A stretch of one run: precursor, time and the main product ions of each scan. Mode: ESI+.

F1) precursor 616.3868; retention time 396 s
86.096[79]; 136.110[77]; 206.081[72]; 218.138[70]; 239.177[80];
255.179[87]; 262.139[292]; 263.144[84]; 263.176[80]; 271.163[138];
298.972[75]; 305.095[86]; 310.152[80]; 311.257[140]; 331.226[162];
350.179[91]; 353.131[72]; 365.257[77]; 376.209[999]; 377.208[162];
377.238[114]; 414.231[77]; 489.296[73]; 490.251[72]; 493.252[73];
521.355[87]; 546.331[112]; 556.148[86]; 559.344[72]; 567.261[72];
599.317[73]; 606.020[72]; 613.277[72]; 613.341[126]; 614.349[72];
616.390[793]

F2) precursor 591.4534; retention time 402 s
121.063[38]; 161.098[36]; 167.109[35]; 183.105[35]; 185.002[35];
189.129[38]; 210.147[100]; 211.154[47]; 217.101[38]; 227.129[39];
246.068[36]; 257.119[33]; 267.230[54]; 291.161[36]; 307.225[999];
307.281[37]; 308.226[268]; 311.267[37]; 320.192[50]; 320.823[48];
326.237[38]; 331.219[36]; 333.134[34]; 338.118[38]; 341.166[38];
341.195[36]; 343.224[35]; 406.157[36]; 450.156[39]; 481.154[35];
511.162[41]; 526.301[40]; 530.166[46]; 546.563[38]; 564.254[42];
588.322[48]

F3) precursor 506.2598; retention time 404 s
130.081[66]; 136.107[75]; 162.014[58]; 173.129[59]; 191.179[61];
205.122[133]; 207.096[74]; 223.091[117]; 235.131[65]; 237.140[72];
239.072[78]; 240.169[61]; 252.155[61]; 274.188[74]; 288.913[66];
318.190[69]; 365.261[141]; 366.091[71]; 366.170[61]; 370.130[81];
373.111[78]; 373.173[68]; 377.762[65]; 385.225[59]; 391.212[72];
400.216[71]; 401.263[64]; 402.867[69]; 428.187[59]; 428.285[118];
433.192[84]; 469.302[59]; 471.296[62]; 503.348[97]; 504.265[91];
506.264[999]

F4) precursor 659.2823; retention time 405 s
177.114[66]; 215.164[56]; 216.073[64]; 217.119[60]; 230.075[56];
237.235[59]; 261.149[63]; 271.076[58]; 275.148[54]; 282.288[63];
297.245[70]; 313.124[61]; 315.159[54]; 317.208[65]; 331.224[157];
334.228[54]; 353.258[91]; 353.303[56]; 377.306[54]; 384.184[69];
389.165[54]; 389.220[67]; 421.186[59]; 435.222[54]; 476.186[60];
520.932[64]; 532.252[67]; 537.283[119]; 550.255[65]; 562.299[93];
577.990[56]; 580.291[58]; 586.090[55]; 613.295[70]; 657.270[147];
659.291[999]

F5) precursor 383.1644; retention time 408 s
103.889[101]; 117.072[111]; 136.049[77]; 136.117[76]; 151.099[92];
153.055[74]; 162.091[92]; 176.151[72]; 181.087[72]; 217.085[165];
225.168[79]; 230.120[81]; 233.158[79]; 243.101[82]; 244.186[84];
246.111[76]; 247.136[74]; 251.201[71]; 255.172[247]; 259.187[76];
263.163[74]; 271.129[79]; 286.076[81]; 291.164[74]; 309.208[155];
317.854[104]; 323.062[76]; 325.215[349]; 345.230[76]; 361.168[87];
367.223[77]; 368.224[102]; 375.741[94]; 380.267[72]; 381.267[102];
383.169[999]

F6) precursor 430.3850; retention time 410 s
111.076[55]; 123.082[50]; 123.117[46]; 141.093[61]; 145.064[49];
147.133[70]; 158.962[49]; 174.086[66]; 177.121[42]; 185.135[97];
192.091[55]; 216.905[57]; 226.952[45]; 251.088[44]; 255.099[44];
271.158[57]; 290.224[59]; 310.271[42]; 310.313[58]; 311.294[889];
312.299[284]; 313.298[55]; 329.685[55]; 361.256[43]; 381.236[50];
384.000[53]; 387.279[66]; 389.153[46]; 406.105[47]; 407.498[47];
411.291[53]; 415.046[49]; 428.237[52]; 428.360[42]; 430.387[999]

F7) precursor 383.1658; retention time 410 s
121.025[93]; 133.110[122]; 156.098[92]; 162.087[81]; 165.024[81];
165.127[90]; 177.052[134]; 189.137[109]; 189.162[144]; 190.244[80];
213.123[75]; 224.077[78]; 227.141[107]; 240.156[70]; 243.102[71];
255.171[226]; 283.128[75]; 303.230[110]; 304.229[73]; 306.180[93];
309.201[180]; 311.264[85]; 313.135[90]; 313.209[68]; 341.210[71];
343.144[80]; 343.268[75]; 345.245[148]; 356.911[71]; 367.223[110];
367.266[98]; 373.215[76]; 380.754[78]; 381.193[73]; 381.286[68];
383.168[999]

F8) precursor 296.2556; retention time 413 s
97.034[25]; 107.088[29]; 123.095[39]; 135.078[57]; 139.107[31];
142.086[145]; 142.126[25]; 143.089[30]; 144.088[32]; 147.120[25];
147.991[27]; 149.133[41]; 161.134[79]; 162.135[29]; 167.107[29];
171.131[24]; 183.131[25]; 197.057[25]; 201.100[43]; 205.157[50];
217.160[37]; 222.097[37]; 223.169[26]; 223.222[29]; 226.943[27];
231.208[27]; 235.169[43]; 246.096[33]; 254.912[28]; 263.234[29];
266.080[42]; 278.253[24]; 293.205[24]; 294.204[24]; 294.250[37];
296.259[999]

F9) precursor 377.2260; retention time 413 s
93.068[68]; 121.104[73]; 127.828[70]; 143.087[70]; 146.113[73];
167.053[52]; 167.947[57]; 187.973[59]; 202.095[76]; 205.114[57];
217.192[94]; 224.136[48]; 231.165[60]; 238.094[62]; 259.213[58];
263.094[62]; 271.161[53]; 281.069[55]; 286.187[51]; 289.162[60];
299.191[65]; 300.215[47]; 309.203[204]; 311.214[70]; 313.134[51];
313.187[69]; 314.199[75]; 315.159[80]; 315.184[59]; 321.181[83];
333.166[51]; 335.222[65]; 358.313[48]; 363.115[47]; 375.252[149];
377.229[999]

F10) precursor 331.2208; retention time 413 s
65.079[96]; 112.970[100]; 119.082[183]; 129.070[112]; 130.079[123];
133.085[89]; 141.072[110]; 143.084[120]; 157.104[110]; 163.148[89];
171.090[139]; 181.122[89]; 190.110[100]; 193.054[104]; 193.121[89];
199.029[104]; 203.184[89]; 207.119[108]; 225.052[87]; 227.144[98];
227.180[91]; 229.155[89]; 240.187[135]; 247.181[104]; 251.053[96];
252.164[93]; 259.120[108]; 263.034[100]; 283.135[106]; 304.191[112];
308.066[114]; 311.235[104]; 315.304[91]; 329.191[91]; 329.247[654];
331.225[999]

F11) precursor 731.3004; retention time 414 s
251.123[88]; 329.157[94]; 331.230[92]; 346.235[83]; 375.159[85];
376.253[96]; 377.229[188]; 383.167[109]; 406.279[85]; 408.214[81];
409.191[83]; 409.288[173]; 449.194[120]; 451.145[101]; 463.821[85];
465.194[90]; 477.347[85]; 515.206[101]; 549.251[83]; 574.268[86];
593.130[105]; 601.272[85]; 609.308[195]; 637.297[148]; 638.298[156];
657.275[242]; 658.277[161]; 659.289[148]; 686.270[96]; 704.283[105];
711.305[85]; 714.275[139]; 727.586[92]; 728.471[103]; 729.350[109];
731.309[999]

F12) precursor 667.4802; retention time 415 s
159.126[55]; 253.072[48]; 258.198[60]; 268.262[45]; 283.212[45];
307.155[49]; 309.206[56]; 315.163[97]; 321.173[54]; 322.179[42];
335.364[43]; 345.240[999]; 346.243[305]; 347.197[54]; 347.240[88];
349.176[156]; 349.271[44]; 353.273[64]; 362.118[44]; 363.225[43];
363.293[43]; 370.230[42]; 377.233[45]; 387.044[44]; 388.270[51];
395.179[44]; 398.275[42]; 426.171[63]; 512.234[43]; 539.033[48];
576.245[49]; 637.358[44]; 651.372[50]; 663.255[43]; 664.445[45];
665.434[47]

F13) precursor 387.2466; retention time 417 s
95.093[112]; 116.062[112]; 155.103[107]; 159.115[128]; 167.070[177];
173.045[105]; 178.095[121]; 180.074[107]; 183.058[103]; 185.010[119];
199.149[105]; 211.022[107]; 219.101[558]; 230.171[105]; 243.133[105];
251.202[110]; 256.181[103]; 259.047[105]; 259.131[217]; 271.798[105];
277.185[101]; 289.181[101]; 309.206[110]; 321.176[148]; 329.176[119];
331.231[103]; 331.701[155]; 336.251[107]; 338.114[112]; 345.242[172];
369.244[170]; 370.272[116]; 384.171[110]; 385.171[112]; 385.342[199];
387.249[999]

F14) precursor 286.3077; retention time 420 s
145.105[46]; 150.979[58]; 151.060[68]; 169.990[52]; 170.102[58];
173.158[65]; 187.112[59]; 223.958[56]; 241.237[50]; 244.130[56];
245.151[47]; 251.208[48]; 253.088[59]; 253.161[50]; 265.246[56];
266.187[46]; 268.302[56]; 269.312[46]; 270.127[55]; 276.252[59];
284.292[48]; 284.332[210]; 286.311[999]

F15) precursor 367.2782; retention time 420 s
155.085[62]; 155.108[87]; 162.052[65]; 162.983[62]; 167.040[85];
175.143[65]; 181.050[57]; 183.099[69]; 209.052[59]; 211.108[59];
267.230[83]; 286.318[85]; 289.222[57]; 291.161[52]; 291.242[75];
295.110[59]; 301.223[65]; 307.190[59]; 308.276[83]; 310.092[64];
323.198[59]; 324.108[64]; 326.933[83]; 327.888[65]; 352.231[70];
352.358[62]; 364.334[69]; 365.134[157]; 365.188[110]; 365.267[139];
367.282[999]

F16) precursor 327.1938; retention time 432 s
97.010[59]; 109.068[54]; 111.116[106]; 115.078[71]; 141.962[51];
147.116[48]; 165.063[67]; 169.107[74]; 185.135[50]; 198.078[62];
201.160[67]; 218.234[63]; 227.888[74]; 231.214[71]; 235.205[160];
235.934[58]; 236.213[61]; 239.124[58]; 250.218[62]; 255.160[57];
261.220[55]; 263.186[61]; 269.075[51]; 275.089[62]; 279.164[55];
286.284[52]; 286.315[193]; 287.204[52]; 287.298[69]; 296.116[63];
297.200[69]; 299.213[51]; 303.292[69]; 325.170[71]; 325.281[62];
327.198[999]

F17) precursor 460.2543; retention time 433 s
131.006[47]; 146.094[41]; 159.119[39]; 169.096[44]; 173.077[43];
174.034[53]; 185.132[42]; 191.146[46]; 212.107[42]; 215.153[44];
221.105[39]; 221.134[42]; 241.154[37]; 273.220[40]; 287.815[37];
294.126[44]; 307.232[47]; 310.176[49]; 311.208[41]; 315.227[49];
340.317[42]; 355.300[44]; 363.263[63]; 383.267[37]; 389.316[37];
389.719[45]; 399.286[37]; 400.168[41]; 409.357[36]; 420.296[38];
427.315[40]; 444.269[37]; 457.289[36]; 457.402[36]; 458.270[36];
460.258[999]

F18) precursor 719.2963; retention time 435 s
147.079[42]; 155.080[42]; 179.119[45]; 209.158[43]; 221.116[43];
235.088[42]; 306.137[42]; 331.697[41]; 337.280[47]; 368.073[41];
378.117[46]; 390.268[42]; 401.271[52]; 417.293[46]; 423.169[47];
451.106[42]; 453.307[42]; 463.936[46]; 515.920[41]; 524.285[59];
563.120[43]; 573.209[94]; 612.365[44]; 617.275[59]; 629.229[42];
631.254[62]; 641.225[46]; 675.293[42]; 688.281[54]; 704.295[127];
705.304[42]; 706.261[41]; 715.268[41]; 716.278[50]; 717.315[43];
719.302[999]

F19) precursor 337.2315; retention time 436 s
110.037[165]; 121.061[224]; 121.101[84]; 123.036[100]; 128.102[77];
136.126[95]; 137.056[80]; 147.053[84]; 180.108[77]; 181.031[79];
196.094[103]; 218.952[103]; 222.126[77]; 222.159[220]; 235.131[77];
246.111[102]; 251.165[85]; 258.272[88]; 259.883[85]; 263.014[88];
263.163[896]; 264.164[208]; 265.176[88]; 279.100[84]; 291.167[82];
297.173[77]; 306.277[126]; 308.258[84]; 309.171[129]; 313.162[102];
317.860[85]; 319.223[147]; 320.228[79]; 321.240[98]; 335.160[138];
337.234[999]

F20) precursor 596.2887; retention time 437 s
189.082[263]; 197.107[287]; 210.157[347]; 263.153[275]; 309.206[251];
313.162[263]; 326.221[317]; 327.941[257]; 342.148[341]; 343.231[281];
411.247[263]; 421.190[257]; 423.173[239]; 432.207[239]; 450.240[239];
451.209[257]; 463.157[305]; 465.226[359]; 472.350[305]; 493.309[239];
511.337[251]; 511.396[275]; 522.268[275]; 539.262[293]; 549.252[311];
552.228[323]; 552.276[508]; 566.286[496]; 577.281[610]; 578.284[281];
580.266[909]; 581.262[395]; 587.887[293]; 593.464[275]; 594.287[520];
596.296[999]

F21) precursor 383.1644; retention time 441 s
105.077[45]; 144.094[40]; 176.061[43]; 177.127[43]; 191.101[56];
201.151[39]; 211.004[55]; 247.130[38]; 278.306[63]; 281.125[44];
292.221[47]; 299.162[38]; 304.270[52]; 307.141[50]; 310.165[52];
319.217[39]; 331.711[54]; 334.233[34]; 334.264[60]; 335.204[91];
337.200[44]; 347.150[46]; 349.297[46]; 363.991[54]; 366.216[38];
380.264[41]; 380.295[47]; 381.264[57]; 381.325[41]; 383.167[999]

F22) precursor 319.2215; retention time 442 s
102.037[19]; 124.117[20]; 124.986[21]; 157.104[23]; 159.114[18];
184.888[26]; 212.058[18]; 230.878[20]; 235.088[29]; 241.160[20];
245.073[22]; 254.102[18]; 257.118[24]; 257.904[22]; 277.175[25];
283.064[22]; 285.154[19]; 285.695[21]; 287.144[23]; 295.684[18];
299.202[17]; 300.164[22]; 300.271[19]; 301.182[17]; 301.220[27];
303.154[18]; 315.159[20]; 317.087[21]; 317.123[29]; 317.162[36];
317.215[36]; 319.225[999]

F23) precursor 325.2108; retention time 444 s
121.099[72]; 137.136[71]; 177.114[65]; 183.107[84]; 203.138[85];
223.098[72]; 225.064[95]; 227.144[108]; 267.273[67]; 286.285[65];
305.146[110]; 307.152[67]; 323.194[52]; 323.252[65]; 323.288[78];
325.212[999]

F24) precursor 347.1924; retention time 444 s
109.101[41]; 128.057[41]; 133.101[38]; 169.096[34]; 171.113[51];
193.126[38]; 197.138[42]; 229.206[41]; 255.112[48]; 265.191[36];
267.162[41]; 282.308[42]; 287.195[35]; 304.181[34]; 307.208[46];
309.224[37]; 328.227[34]; 329.248[35]; 332.277[52]; 345.177[27];
345.242[115]; 347.194[999]

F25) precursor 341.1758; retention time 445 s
110.977[77]; 123.040[57]; 124.082[60]; 133.175[85]; 136.131[89];
141.025[78]; 141.129[78]; 145.031[59]; 158.001[72]; 175.015[81];
175.145[59]; 183.110[69]; 184.037[65]; 197.046[57]; 203.043[83];
203.178[103]; 205.052[106]; 216.173[103]; 229.013[65]; 231.071[60];
247.171[63]; 257.089[72]; 265.075[56]; 273.122[57]; 287.137[57];
297.124[63]; 303.265[68]; 320.998[62]; 321.273[68]; 323.220[68];
323.252[74]; 326.204[68]; 339.147[63]; 339.252[235]; 339.338[63];
341.180[999]

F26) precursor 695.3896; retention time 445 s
111.005[17]; 191.073[25]; 243.058[18]; 261.149[20]; 265.139[31];
277.120[30]; 279.157[108]; 293.100[24]; 315.184[20]; 319.229[28];
333.236[17]; 345.231[17]; 347.201[52]; 366.122[18]; 384.265[17];
396.098[20]; 399.146[17]; 415.277[18]; 429.263[35]; 436.011[23];
439.230[235]; 440.235[82]; 441.238[32]; 441.271[20]; 521.313[28];
521.387[18]; 550.419[19]; 591.271[25]; 615.375[26]; 631.379[18];
639.733[17]; 691.372[39]; 692.426[22]; 693.381[19]; 693.473[25];
695.397[999]

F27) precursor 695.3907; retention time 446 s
121.103[15]; 123.042[16]; 145.102[20]; 175.130[17]; 193.154[16];
216.128[15]; 233.115[17]; 268.050[19]; 279.158[60]; 341.176[24];
347.193[16]; 348.249[24]; 352.170[18]; 369.204[16]; 387.286[20];
395.254[19]; 403.178[19]; 429.264[27]; 439.230[156]; 440.231[27];
441.238[26]; 442.240[17]; 452.138[18]; 521.319[24]; 522.307[36];
573.333[17]; 577.095[17]; 602.257[16]; 606.352[19]; 650.990[19];
652.393[16]; 692.290[16]; 692.374[22]; 693.231[16]; 693.488[16];
695.398[999]

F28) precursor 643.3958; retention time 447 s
158.101[57]; 167.091[68]; 205.105[57]; 210.148[120]; 236.050[74];
274.145[71]; 289.096[82]; 290.176[80]; 292.211[62]; 325.202[60];
340.170[72]; 341.179[999]; 341.287[62]; 341.721[62]; 342.182[539];
343.216[82]; 343.393[57]; 347.161[60]; 347.195[134]; 356.145[57];
359.191[102]; 387.274[68]; 405.239[65]; 422.330[68]; 429.394[62];
430.298[69]; 446.141[68]; 454.350[60]; 527.388[94]; 554.304[62];
562.289[60]; 620.082[60]; 626.302[74]; 640.397[100]; 641.285[113];
641.361[114]

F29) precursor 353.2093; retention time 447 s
97.983[63]; 131.084[61]; 152.017[61]; 186.896[91]; 218.178[60];
225.090[57]; 226.191[56]; 271.093[65]; 275.168[74]; 283.191[54];
284.079[49]; 291.162[49]; 297.185[50]; 305.281[57]; 321.151[56];
323.205[79]; 331.298[56]; 338.366[54]; 341.176[47]; 342.041[81];
345.321[52]; 350.264[148]; 351.198[39]; 351.293[89]; 353.211[999]

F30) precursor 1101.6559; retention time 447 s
131.084[67]; 150.029[72]; 226.951[60]; 233.079[59]; 279.150[62];
297.171[60]; 323.151[60]; 323.192[52]; 330.216[65]; 341.154[62];
347.190[62]; 348.200[80]; 429.255[254]; 430.269[114]; 430.409[60];
431.266[64]; 477.229[91]; 505.249[90]; 521.309[88]; 589.345[62];
606.382[59]; 649.413[67]; 689.364[57]; 694.815[60]; 695.308[65];
695.396[999]; 695.491[86]; 695.586[73]; 696.404[741]; 697.401[253];
713.424[75]; 735.331[77]; 763.392[59]; 783.394[62]; 836.399[73];
965.575[54]

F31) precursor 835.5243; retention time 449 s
169.120[123]; 189.014[60]; 215.106[70]; 229.079[56]; 229.115[60];
247.202[61]; 277.109[63]; 277.135[64]; 301.145[88]; 316.117[63];
317.143[118]; 318.137[64]; 323.194[110]; 332.139[61]; 397.211[79];
410.198[72]; 428.228[59]; 429.260[999]; 430.265[227]; 431.268[101];
441.299[60]; 456.265[83]; 508.255[57]; 511.302[67]; 513.180[80];
543.111[61]; 559.282[66]; 563.314[66]; 577.970[63]; 639.379[63];
694.285[82]; 757.334[67]; 765.472[59]; 785.373[69]; 831.523[59];
833.437[69]

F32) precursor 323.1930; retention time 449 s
97.967[82]; 135.109[96]; 135.125[135]; 159.114[89]; 168.081[103];
206.196[91]; 211.028[82]; 237.230[94]; 255.122[87]; 267.166[205];
285.168[87]; 285.208[87]; 285.283[114]; 286.221[87]; 303.208[116];
317.177[107]; 318.181[105]; 320.229[114]; 321.155[87]; 321.202[94];
321.242[265]; 323.196[999]

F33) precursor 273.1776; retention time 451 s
95.084[42]; 97.108[38]; 116.080[31]; 118.091[41]; 119.099[38];
129.068[37]; 132.043[34]; 152.150[42]; 153.030[36]; 154.128[43];
160.141[48]; 168.096[44]; 185.127[31]; 188.120[39]; 192.179[37];
209.187[36]; 211.204[99]; 212.210[48]; 214.211[38]; 229.215[192];
230.191[36]; 230.219[444]; 231.215[29]; 232.220[36]; 235.205[36];
238.144[38]; 238.894[31]; 247.229[31]; 248.229[40]; 249.225[34];
253.215[39]; 257.023[30]; 270.273[42]; 271.085[42]; 273.181[999]

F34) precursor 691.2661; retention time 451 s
250.178[72]; 295.161[64]; 297.177[96]; 309.217[64]; 329.194[59];
359.249[70]; 439.283[59]; 443.191[62]; 502.190[97]; 517.221[147];
518.222[113]; 529.208[68]; 535.376[59]; 539.179[85]; 541.232[82];
545.210[113]; 557.225[61]; 560.385[68]; 585.207[75]; 595.258[81];
596.222[62]; 601.238[84]; 604.253[59]; 617.240[282]; 618.241[196];
623.219[63]; 629.232[61]; 645.222[195]; 647.264[83]; 661.262[193];
662.262[195]; 673.261[127]; 674.295[93]; 689.288[120]; 689.519[94];
691.274[999]

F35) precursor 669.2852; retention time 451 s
200.934[82]; 213.030[82]; 253.127[133]; 273.180[94]; 274.182[113];
279.304[86]; 285.141[88]; 297.177[101]; 315.230[90]; 351.212[82];
353.213[131]; 367.284[82]; 389.208[88]; 412.120[91]; 413.187[85];
438.695[83]; 458.207[107]; 491.241[147]; 503.197[117]; 505.215[123];
516.231[83]; 517.188[104]; 546.275[105]; 552.741[99]; 577.247[512];
578.249[264]; 579.258[134]; 596.255[101]; 603.152[94]; 603.255[88];
619.258[105]; 636.287[104]; 651.283[296]; 667.320[97]; 667.392[241];
669.292[999]

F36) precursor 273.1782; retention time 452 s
51.995[10]; 96.089[16]; 103.076[20]; 104.078[14]; 139.107[10];
141.167[9]; 156.947[10]; 159.140[11]; 173.159[10]; 181.165[9];
183.118[9]; 187.168[15]; 188.171[15]; 189.011[9]; 193.126[10];
195.201[11]; 201.889[11]; 207.177[11]; 210.193[11]; 211.204[39];
212.209[67]; 213.210[12]; 223.264[9]; 225.085[10]; 229.217[185];
230.219[432]; 230.760[10]; 231.222[37]; 232.227[11]; 247.228[43];
248.233[58]; 249.237[13]; 271.077[31]; 271.124[17]; 271.205[14];
273.181[999]

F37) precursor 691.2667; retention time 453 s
273.187[72]; 296.113[80]; 310.176[178]; 311.190[83]; 311.253[79];
371.154[114]; 402.724[71]; 440.347[80]; 455.229[72]; 460.681[77];
461.194[72]; 484.132[75]; 517.213[155]; 518.226[73]; 543.195[88];
546.216[107]; 555.193[84]; 569.286[65]; 577.244[95]; 588.287[77];
595.259[88]; 597.260[65]; 601.252[136]; 614.257[65]; 618.232[103];
621.277[69]; 645.234[195]; 649.317[85]; 659.251[71]; 661.274[119];
673.264[121]; 674.254[76]; 675.255[65]; 688.290[85]; 689.292[126];
691.276[999]

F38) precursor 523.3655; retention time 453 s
186.907[41]; 187.150[32]; 189.115[33]; 194.123[34]; 198.044[34];
211.207[32]; 212.211[38]; 213.091[35]; 221.155[34]; 221.196[38];
229.221[42]; 235.146[37]; 269.800[42]; 273.180[730]; 274.184[239];
291.201[66]; 297.137[38]; 297.181[999]; 298.186[173]; 299.186[34];
300.071[34]; 303.074[40]; 305.671[33]; 342.144[35]; 413.231[33];
449.232[35]; 455.311[43]; 477.274[52]; 479.331[34]; 481.362[87];
503.243[53]; 517.406[43]; 521.250[68]; 521.307[57]; 521.341[92];
523.370[412]

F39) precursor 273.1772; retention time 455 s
95.085[37]; 102.093[41]; 104.077[40]; 119.088[57]; 123.115[39];
125.131[35]; 137.054[44]; 140.107[86]; 140.147[48]; 142.121[35];
175.148[47]; 185.056[56]; 189.159[48]; 195.067[35]; 195.097[37];
201.171[50]; 203.104[39]; 211.062[44]; 211.211[78]; 212.212[62];
214.214[35]; 227.099[41]; 229.216[97]; 230.219[495]; 231.226[42];
236.066[40]; 237.192[50]; 248.123[41]; 248.233[72]; 248.961[39];
251.046[57]; 260.130[40]; 271.080[74]; 271.121[46]; 271.146[40];
273.180[999]

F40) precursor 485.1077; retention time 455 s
117.066[82]; 118.037[104]; 132.077[95]; 151.035[83]; 151.111[68];
169.050[64]; 172.980[66]; 183.093[78]; 195.137[71]; 215.185[85];
223.124[99]; 224.083[80]; 225.061[120]; 244.127[73]; 263.189[83];
293.301[92]; 299.055[71]; 301.063[102]; 311.296[71]; 313.110[83];
318.187[66]; 328.266[66]; 335.193[82]; 341.269[83]; 354.220[75];
357.061[68]; 372.097[71]; 377.224[69]; 385.195[78]; 406.141[69];
417.300[92]; 436.251[71]; 447.428[75]; 482.426[94]; 483.523[69];
485.112[999]

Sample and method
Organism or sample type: Cyanobacteria
Acquired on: maXis
Preparation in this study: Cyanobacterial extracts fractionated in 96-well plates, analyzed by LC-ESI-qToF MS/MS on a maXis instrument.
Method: LC-ESI-qToF MS/MS, maXis
Project: Cyanobacteria
MassIVE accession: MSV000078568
